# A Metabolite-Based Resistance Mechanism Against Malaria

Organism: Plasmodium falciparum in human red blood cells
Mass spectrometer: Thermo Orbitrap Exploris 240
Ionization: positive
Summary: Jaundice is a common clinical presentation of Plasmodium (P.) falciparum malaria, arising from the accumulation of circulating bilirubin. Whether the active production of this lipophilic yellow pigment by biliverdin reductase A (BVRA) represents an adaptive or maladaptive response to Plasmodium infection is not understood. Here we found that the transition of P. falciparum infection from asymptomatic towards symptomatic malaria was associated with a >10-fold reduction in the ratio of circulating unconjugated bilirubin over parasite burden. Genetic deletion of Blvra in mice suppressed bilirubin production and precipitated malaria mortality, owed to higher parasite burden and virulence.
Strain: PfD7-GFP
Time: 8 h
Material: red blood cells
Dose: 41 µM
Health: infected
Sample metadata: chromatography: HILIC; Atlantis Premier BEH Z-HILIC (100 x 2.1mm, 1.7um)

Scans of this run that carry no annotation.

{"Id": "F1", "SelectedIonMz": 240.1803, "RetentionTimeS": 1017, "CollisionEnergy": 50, "data": [[90.0884,100],[61.0151,82],[110.9686,77],[75.9213,73]]}

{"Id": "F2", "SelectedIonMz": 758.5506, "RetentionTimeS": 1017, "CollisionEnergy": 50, "data": [[110.0716,100],[84.0806,47],[86.0960,42],[394.7359,35],[686.4083,35],[87.0692,31]]}

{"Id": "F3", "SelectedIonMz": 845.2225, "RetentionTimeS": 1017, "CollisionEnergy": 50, "data": [[110.0708,100],[129.1020,36],[120.0807,34],[262.0539,16]]}

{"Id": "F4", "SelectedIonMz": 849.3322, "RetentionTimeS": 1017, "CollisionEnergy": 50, "data": [[110.0712,100],[129.1025,45],[120.0814,43],[187.2329,38],[219.8140,34],[207.7803,31],[138.8561,30]]}

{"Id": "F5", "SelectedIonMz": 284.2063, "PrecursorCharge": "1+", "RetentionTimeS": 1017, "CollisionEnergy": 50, "data": [[176.7474,100],[51.5235,99],[82.9727,97],[71.4421,89],[62.0370,87]]}

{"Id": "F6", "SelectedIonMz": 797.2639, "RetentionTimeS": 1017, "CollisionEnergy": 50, "data": [[429.3685,100],[525.2234,98]]}

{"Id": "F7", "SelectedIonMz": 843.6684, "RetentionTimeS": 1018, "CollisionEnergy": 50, "data": [[749.4410,100],[563.5185,84]]}

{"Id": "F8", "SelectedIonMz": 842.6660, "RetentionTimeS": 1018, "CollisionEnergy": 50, "data": [[110.0712,100],[129.1029,29],[120.0812,12],[538.7634,11]]}

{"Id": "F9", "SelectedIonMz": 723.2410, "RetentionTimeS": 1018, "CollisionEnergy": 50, "data": [[110.0717,100],[84.0809,74],[86.0964,68],[560.6573,33],[588.5776,33],[120.0812,33]]}

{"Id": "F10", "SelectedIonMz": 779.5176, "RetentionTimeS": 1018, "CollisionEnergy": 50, "data": [[582.2425,100],[614.4685,100]]}

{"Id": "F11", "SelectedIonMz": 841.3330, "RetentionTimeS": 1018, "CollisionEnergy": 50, "data": [[635.0716,100],[783.9365,89]]}

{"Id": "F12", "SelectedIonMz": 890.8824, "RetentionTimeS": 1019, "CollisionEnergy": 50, "data": [[767.4564,100],[883.9904,62]]}

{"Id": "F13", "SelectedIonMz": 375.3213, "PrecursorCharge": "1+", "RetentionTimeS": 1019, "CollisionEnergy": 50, "data": [[52.5828,100],[135.0818,99],[64.7553,98]]}

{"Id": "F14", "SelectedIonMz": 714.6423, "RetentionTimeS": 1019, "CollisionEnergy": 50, "data": [[1716.1223,100],[785.0424,99],[1516.3951,86]]}

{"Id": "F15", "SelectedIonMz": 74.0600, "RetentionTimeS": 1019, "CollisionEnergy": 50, "data": [[46.0651,100],[74.0600,8]]}

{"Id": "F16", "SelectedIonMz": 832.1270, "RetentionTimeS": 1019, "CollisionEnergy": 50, "data": [[120.0805,100],[110.0715,92],[129.1024,63],[215.2254,41],[412.7533,37],[431.5059,35],[329.9319,35],[500.3433,34],[381.9838,34]]}

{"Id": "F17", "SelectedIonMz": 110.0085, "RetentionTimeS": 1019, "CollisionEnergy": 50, "data": [[78.7045,100],[72.2993,87],[65.1322,78],[90.3344,78]]}

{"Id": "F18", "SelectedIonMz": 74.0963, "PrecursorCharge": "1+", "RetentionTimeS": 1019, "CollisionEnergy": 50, "data": [[74.0964,100],[46.0651,10]]}

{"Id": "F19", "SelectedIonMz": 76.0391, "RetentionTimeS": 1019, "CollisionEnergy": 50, "data": [[76.0394,100],[66.9290,44],[58.0652,42],[42.4349,38],[45.2964,37]]}

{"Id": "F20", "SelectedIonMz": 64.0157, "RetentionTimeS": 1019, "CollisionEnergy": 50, "data": [[48.8860,100]]}

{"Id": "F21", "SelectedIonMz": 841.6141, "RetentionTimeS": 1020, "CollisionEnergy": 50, "data": [[495.2345,100],[413.7475,88],[661.5743,88],[654.3644,88],[432.8001,85],[421.7430,81]]}

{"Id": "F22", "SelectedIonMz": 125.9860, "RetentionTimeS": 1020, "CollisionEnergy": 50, "data": [[84.9596,100],[55.7672,56],[119.3328,51],[72.3847,49],[90.3478,48],[43.3934,48]]}

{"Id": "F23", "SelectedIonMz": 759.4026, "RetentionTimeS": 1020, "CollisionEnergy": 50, "data": [[448.0865,100]]}

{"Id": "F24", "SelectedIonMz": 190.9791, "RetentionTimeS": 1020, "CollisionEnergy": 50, "data": [[105.9630,100],[105.2902,44],[84.3460,44],[53.4103,41],[149.9523,41],[138.4560,38],[101.8973,37]]}

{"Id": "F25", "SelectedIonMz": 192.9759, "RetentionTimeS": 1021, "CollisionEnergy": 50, "data": [[107.9603,100],[149.2043,99],[44.4745,91],[117.4835,90],[144.1958,90],[64.5767,89],[44.7577,87]]}

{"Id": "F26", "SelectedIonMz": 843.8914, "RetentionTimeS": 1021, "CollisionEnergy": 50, "data": [[401.2122,100]]}

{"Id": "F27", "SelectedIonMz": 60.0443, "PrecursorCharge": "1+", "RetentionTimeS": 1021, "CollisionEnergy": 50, "data": [[60.0443,100],[43.0178,37],[42.0338,1],[47.8947,1]]}

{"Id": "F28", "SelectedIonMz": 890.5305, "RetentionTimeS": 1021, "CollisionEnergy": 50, "data": [[820.4556,100]]}

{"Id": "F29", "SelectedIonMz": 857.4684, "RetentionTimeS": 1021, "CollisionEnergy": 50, "data": [[800.1822,100],[790.4801,89],[588.4384,65]]}

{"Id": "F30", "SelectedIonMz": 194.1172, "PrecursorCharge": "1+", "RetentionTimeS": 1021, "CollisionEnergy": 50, "data": [[135.0439,100],[194.1174,80],[58.0651,37],[107.0492,24],[96.1072,8]]}

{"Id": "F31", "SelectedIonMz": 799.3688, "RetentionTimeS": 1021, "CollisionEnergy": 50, "data": [[684.3769,100]]}

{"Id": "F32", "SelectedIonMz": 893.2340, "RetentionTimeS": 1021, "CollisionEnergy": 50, "data": [[523.5707,100]]}

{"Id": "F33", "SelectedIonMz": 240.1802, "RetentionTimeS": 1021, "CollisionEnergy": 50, "data": [[228.4288,100],[160.5503,73],[52.9776,69],[52.9744,66],[148.6005,60],[51.0410,56]]}

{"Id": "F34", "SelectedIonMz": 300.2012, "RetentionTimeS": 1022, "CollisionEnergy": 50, "data": [[66.5429,100],[166.4662,98],[75.9287,97],[131.1550,90]]}

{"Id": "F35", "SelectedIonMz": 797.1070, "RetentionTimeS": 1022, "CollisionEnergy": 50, "data": [[797.1082,100],[797.2780,68],[1438.1112,62],[1695.3000,60],[882.9205,57]]}

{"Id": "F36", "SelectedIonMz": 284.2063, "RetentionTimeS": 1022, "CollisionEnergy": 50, "data": [[228.4250,100],[193.6888,79],[74.4679,64],[57.9196,61],[52.8453,56],[201.5469,56]]}

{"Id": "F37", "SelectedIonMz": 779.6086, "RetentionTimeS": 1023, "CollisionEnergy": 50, "data": [[690.2338,100],[439.6295,82]]}

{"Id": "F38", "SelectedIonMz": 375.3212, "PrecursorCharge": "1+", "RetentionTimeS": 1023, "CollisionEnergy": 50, "data": [[228.4322,100],[139.3243,79],[54.9301,77],[81.4932,72],[53.7714,71],[179.4633,71],[66.3310,68],[67.9338,67],[71.5196,66]]}

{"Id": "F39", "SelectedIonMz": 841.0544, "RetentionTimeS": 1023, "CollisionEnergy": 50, "data": [[564.4474,100],[549.0006,94],[459.2353,90],[538.6652,89],[729.8866,88],[730.0453,87],[440.5531,86],[808.9121,85],[599.4823,84],[558.4750,82],[589.7885,81],[656.8585,79],[402.2837,77],[466.3510,76],[417.4183,74],[585.3471,73]]}

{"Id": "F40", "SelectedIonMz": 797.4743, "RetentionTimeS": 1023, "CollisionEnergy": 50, "data": [[435.4780,100]]}

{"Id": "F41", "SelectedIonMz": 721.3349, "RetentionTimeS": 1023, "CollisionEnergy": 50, "data": [[110.0713,100],[84.0807,92],[120.1953,56]]}

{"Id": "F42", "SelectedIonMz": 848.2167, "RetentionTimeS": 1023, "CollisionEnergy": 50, "data": [[110.0715,100],[120.0804,30],[136.7630,26],[97.0406,23]]}

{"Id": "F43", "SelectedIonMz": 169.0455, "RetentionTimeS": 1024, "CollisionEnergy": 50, "data": [[45.7833,100],[135.1741,100],[49.1470,96],[45.4375,96],[93.6515,93],[40.2808,88]]}

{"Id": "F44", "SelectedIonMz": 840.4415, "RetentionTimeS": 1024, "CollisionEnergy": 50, "data": [[110.0710,100],[120.0809,22],[606.0294,19],[129.1025,19]]}

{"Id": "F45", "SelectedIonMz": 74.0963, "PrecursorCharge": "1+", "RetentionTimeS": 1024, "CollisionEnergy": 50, "data": [[74.0964,100],[46.0651,11]]}

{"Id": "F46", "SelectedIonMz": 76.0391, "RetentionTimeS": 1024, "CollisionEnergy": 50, "data": [[76.0394,100],[56.0820,32]]}

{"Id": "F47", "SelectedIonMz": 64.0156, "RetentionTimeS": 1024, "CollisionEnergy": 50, "data": [[56.6461,100],[54.9550,94],[59.0543,94],[47.7916,90],[53.2311,88],[49.2664,86],[41.2073,84],[53.1590,83],[49.4058,82],[45.6772,81],[44.3019,81],[59.6013,81],[44.1027,80],[47.3830,79],[59.0980,79],[40.7247,78],[61.0045,78],[62.4192,77]]}

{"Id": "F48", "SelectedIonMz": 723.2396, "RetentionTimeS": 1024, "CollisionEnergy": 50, "data": [[110.0715,100],[84.0805,80],[86.0965,56],[94.0467,35],[83.0602,34],[120.0814,33],[115.9995,29]]}

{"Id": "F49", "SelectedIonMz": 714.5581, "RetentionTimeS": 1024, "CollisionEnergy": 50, "data": [[446.8488,100],[647.7190,90]]}

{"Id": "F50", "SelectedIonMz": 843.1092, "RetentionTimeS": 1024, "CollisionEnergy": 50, "data": [[842.7566,100],[5431.8730,68],[2563.9443,61],[976.1063,52]]}

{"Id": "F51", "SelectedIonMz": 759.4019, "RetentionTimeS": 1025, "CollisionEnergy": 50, "data": [[522.6910,100]]}

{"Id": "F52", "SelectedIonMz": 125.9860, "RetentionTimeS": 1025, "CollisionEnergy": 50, "data": [[108.0450,100],[84.9597,86],[49.7841,70],[101.6959,58],[57.0075,58]]}

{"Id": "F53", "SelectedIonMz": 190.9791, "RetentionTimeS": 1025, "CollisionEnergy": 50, "data": [[105.9634,100],[59.1125,52],[77.3403,47],[173.2350,45],[51.3729,45],[106.9425,38]]}

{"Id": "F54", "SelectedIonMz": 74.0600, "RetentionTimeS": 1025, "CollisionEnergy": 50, "data": [[46.0651,100],[74.0601,10]]}

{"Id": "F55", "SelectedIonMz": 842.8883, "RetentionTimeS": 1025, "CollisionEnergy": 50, "data": [[417.9848,100]]}

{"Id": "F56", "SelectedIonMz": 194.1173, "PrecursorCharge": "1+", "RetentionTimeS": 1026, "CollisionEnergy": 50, "data": [[135.0442,100],[194.1182,52],[107.0491,31],[58.0652,30],[59.9549,7]]}

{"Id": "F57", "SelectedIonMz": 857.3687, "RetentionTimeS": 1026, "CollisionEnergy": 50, "data": [[558.7910,100],[661.4097,100]]}

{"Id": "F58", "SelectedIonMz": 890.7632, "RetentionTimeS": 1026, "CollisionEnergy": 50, "data": [[654.3628,100],[497.2275,95]]}

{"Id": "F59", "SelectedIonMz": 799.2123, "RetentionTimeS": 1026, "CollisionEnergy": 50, "data": [[621.0567,100],[781.6702,97],[654.3588,93],[672.2004,87]]}

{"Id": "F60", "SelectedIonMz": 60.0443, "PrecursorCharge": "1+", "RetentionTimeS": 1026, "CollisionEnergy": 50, "data": [[60.0444,100],[43.0178,32],[42.0339,1],[49.0076,1]]}

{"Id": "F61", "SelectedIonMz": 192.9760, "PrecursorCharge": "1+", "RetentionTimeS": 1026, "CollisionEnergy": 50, "data": [[107.9602,100],[72.3151,66],[77.0802,49],[110.4638,48],[46.3791,47]]}

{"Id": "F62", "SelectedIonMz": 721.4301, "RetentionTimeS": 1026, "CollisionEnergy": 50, "data": [[110.0714,100],[184.5269,53],[192.8286,53],[141.3439,50],[111.7956,47],[371.9184,47],[79.5379,45]]}

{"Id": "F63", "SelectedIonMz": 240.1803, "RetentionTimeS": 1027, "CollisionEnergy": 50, "data": [[52.8193,100],[66.1019,95],[157.9235,81],[66.6983,79]]}

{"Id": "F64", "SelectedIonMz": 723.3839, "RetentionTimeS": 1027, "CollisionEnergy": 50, "data": [[110.0710,100],[84.0809,57],[86.0967,30],[361.7096,21]]}

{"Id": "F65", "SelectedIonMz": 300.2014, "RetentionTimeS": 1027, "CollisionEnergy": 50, "data": [[228.4361,100],[59.3689,90],[78.3701,88],[190.7225,88],[206.3136,87],[68.1397,83],[78.9410,72],[74.4133,70]]}

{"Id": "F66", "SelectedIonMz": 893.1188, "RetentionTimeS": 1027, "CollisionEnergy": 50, "data": [[5400.2427,100],[893.1342,92]]}

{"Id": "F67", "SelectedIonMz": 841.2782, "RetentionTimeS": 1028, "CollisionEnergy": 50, "data": [[467.1895,100],[541.9245,87]]}

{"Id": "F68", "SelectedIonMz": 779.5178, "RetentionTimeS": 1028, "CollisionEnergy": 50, "data": [[513.2417,100],[461.7436,87]]}

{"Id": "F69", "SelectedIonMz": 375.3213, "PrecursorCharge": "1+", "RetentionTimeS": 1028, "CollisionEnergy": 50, "data": [[82.9937,100],[84.9871,97],[138.6482,95],[62.3637,90],[58.7723,90],[101.2678,79]]}

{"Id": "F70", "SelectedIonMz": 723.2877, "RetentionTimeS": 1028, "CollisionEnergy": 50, "data": [[110.0714,100],[84.0808,73],[86.0964,59],[463.8694,41],[98.9462,33],[235.8297,32],[611.5567,30]]}

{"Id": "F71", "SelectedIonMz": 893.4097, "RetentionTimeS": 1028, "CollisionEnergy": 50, "data": [[470.3333,100],[676.8085,98],[582.0281,96],[763.4246,94],[402.7375,90],[572.8278,90],[779.7969,89],[478.2777,87],[620.0359,85],[821.1365,85],[655.3526,83],[709.3633,81],[823.2311,81],[425.2177,78],[488.8022,78],[460.2710,73],[530.3951,71]]}

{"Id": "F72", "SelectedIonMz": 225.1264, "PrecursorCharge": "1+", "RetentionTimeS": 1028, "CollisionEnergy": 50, "data": [[58.0651,100],[225.1286,68],[168.0706,44],[80.9267,44]]}

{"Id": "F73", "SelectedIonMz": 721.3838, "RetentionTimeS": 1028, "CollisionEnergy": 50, "data": [[110.0714,100],[228.4309,95],[144.5038,89],[286.0469,76],[396.9824,75]]}

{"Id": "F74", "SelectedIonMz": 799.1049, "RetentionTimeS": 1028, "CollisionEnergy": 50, "data": [[799.3785,100],[1004.8007,76],[945.1916,75],[799.1746,71],[1272.7020,68]]}
